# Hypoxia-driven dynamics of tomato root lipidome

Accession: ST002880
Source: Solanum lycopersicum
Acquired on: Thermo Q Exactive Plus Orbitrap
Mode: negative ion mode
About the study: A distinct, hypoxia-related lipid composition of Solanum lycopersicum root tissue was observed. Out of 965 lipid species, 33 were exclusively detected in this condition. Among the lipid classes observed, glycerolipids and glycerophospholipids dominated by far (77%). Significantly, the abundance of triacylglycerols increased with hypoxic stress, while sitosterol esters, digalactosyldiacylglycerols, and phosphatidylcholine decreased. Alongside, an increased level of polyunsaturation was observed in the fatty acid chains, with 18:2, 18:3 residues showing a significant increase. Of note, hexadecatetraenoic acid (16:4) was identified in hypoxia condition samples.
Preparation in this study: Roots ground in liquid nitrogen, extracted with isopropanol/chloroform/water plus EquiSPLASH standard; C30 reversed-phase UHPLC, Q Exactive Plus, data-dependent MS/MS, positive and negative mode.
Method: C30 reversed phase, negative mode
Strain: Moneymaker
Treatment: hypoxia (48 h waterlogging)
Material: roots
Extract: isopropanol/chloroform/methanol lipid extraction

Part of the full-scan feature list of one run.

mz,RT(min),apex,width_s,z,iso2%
214.846,29.91,2.6e5,182,-,-
311.169,29.91,7.8e4,206,-,-
193.086,29.91,5.9e4,350,-,-
259.816,29.94,6.0e4,101,-,-
210.848,29.97,5.1e5,212,-,-
174.860,29.97,1.7e5,146,-,-
128.034,29.97,9.2e4,662,-,-
113.023,29.99,3.1e5,28,-,-
295.182,29.99,8.9e4,190,-,-
481.463,29.99,7.6e4,113,-,-
453.432,29.99,7.1e4,105,-,-
459.291,29.99,6.5e4,246,-,-
193.854,29.99,6.1e4,169,-,-
196.854,30.02,7.7e4,170,-,-
397.369,30.02,5.3e4,139,-,-
214.851,30.05,3.3e5,193,-,-
211.850,30.05,2.6e5,234,-,-
112.998,30.05,9.2e4,37,-,-
311.223,30.05,5.3e4,393,-,-
100.932,30.13,4.6e5,8,-,-
216.848,30.13,1.1e5,156,-,-
425.400,30.13,5.8e4,117,-,-
208.848,30.16,4.1e5,165,-,-
178.858,30.16,1.7e5,138,-,-
176.858,30.16,1.2e5,160,-,-
351.197,30.16,5.6e4,107,-,-
112.980,30.18,2.4e5,39,-,-
386.209,30.18,8.0e4,122,-,-
509.494,30.18,5.3e4,130,-,-
100.932,30.29,4.2e5,6,-,-
173.117,30.29,8.1e4,563,-,-
141.055,30.29,6.2e4,61,-,-
222.044,30.29,5.9e4,104,-,-
112.945,30.32,2.1e5,31,-,-
360.193,30.32,8.4e4,308,-,-
372.227,30.32,7.5e4,259,-,-
395.166,30.37,1.4e5,118,1,65
112.998,30.37,8.7e4,13,-,-
208.061,30.37,5.7e4,144,-,-
112.980,30.45,2.4e5,34,-,-
